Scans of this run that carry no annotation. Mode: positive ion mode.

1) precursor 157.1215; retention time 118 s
130.089;999
111.078;612
106.993;594
129.093;558
97.099;504
148.017;477
97.064;468
116.978;468
98.103;441
126.107;333

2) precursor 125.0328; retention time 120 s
84.963;999
103.029;791
125.030;687
97.078;624
81.011;552
108.083;458

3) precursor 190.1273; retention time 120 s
190.126;999
168.002;400
132.089;324
167.975;319
173.121;319
108.085;297
150.016;297
130.087;265
147.963;243
143.991;238
174.041;221
133.087;184
171.954;65

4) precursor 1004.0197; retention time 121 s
943.980;999
234.056;264
466.986;264
685.645;260
813.934;260
446.964;241
655.930;223
802.383;223
79.081;215
157.080;212
936.980;193
943.685;193
297.140;189
436.859;189
907.562;186
944.981;186
946.992;186
658.917;178

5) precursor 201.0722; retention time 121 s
201.075;999
101.021;855
99.100;841
141.088;841
123.076;828
155.111;828
120.082;815
144.000;789
162.004;736
171.996;683
159.973;526
155.976;486
141.963;289

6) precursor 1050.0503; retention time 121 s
129.051;999
922.033;497
921.986;415
129.100;399
319.120;377
481.152;328
615.266;317
560.983;289
355.177;268
192.943;262
603.020;262
914.907;262
839.948;257
916.068;257
268.027;251
299.994;251
944.974;246
435.042;240

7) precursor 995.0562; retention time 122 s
922.012;999
538.039;251
284.151;218
874.136;215
554.533;205
297.130;199
391.930;195
298.869;189
619.944;189
789.989;189
917.916;185
230.922;182
258.973;182
922.197;182
880.077;175
319.116;169
459.082;169
191.039;165

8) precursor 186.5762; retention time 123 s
166.067;999
150.094;970
163.112;840
168.105;825
169.081;796
175.062;782
90.950;753
157.006;739
145.106;724
162.032;680
165.167;652
185.032;652
165.042;637
125.095;622
145.002;579

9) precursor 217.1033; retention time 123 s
217.102;999
144.079;396
132.101;247
166.067;247
183.103;239
142.023;215
182.926;208
143.107;204
174.991;200
123.080;196
203.036;137
161.933;102
201.109;67

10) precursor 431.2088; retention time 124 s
147.076;999
130.053;968
111.080;905
183.046;890
275.160;859
257.151;812
234.077;554
259.156;507
101.075;500
188.040;500
380.213;500
227.069;484
181.030;476
129.994;468
96.906;460
355.106;460
129.064;453
371.061;453

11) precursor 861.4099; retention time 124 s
587.256;999
501.183;408
450.189;285
588.262;280
502.191;255
589.267;255
313.116;243
269.096;230
312.080;225
415.113;223
329.108;211
270.101;185
310.109;179
261.073;162
327.132;146
500.956;146
589.739;146
185.018;139

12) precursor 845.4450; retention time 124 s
297.143;999
571.294;166
298.144;151
807.979;67
280.115;66
279.128;64
275.159;63
299.148;58
523.959;56
572.295;48
170.991;46
263.794;46
573.269;46
147.075;41
235.122;41

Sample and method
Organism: Homo sapiens
Instrument: maXis
Treatment: common beauty products applied
Method: C18 positive ESI, maXis Q-TOF
Time: week 4
Material: skin swab, Armpit
Clinical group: healthy
Title: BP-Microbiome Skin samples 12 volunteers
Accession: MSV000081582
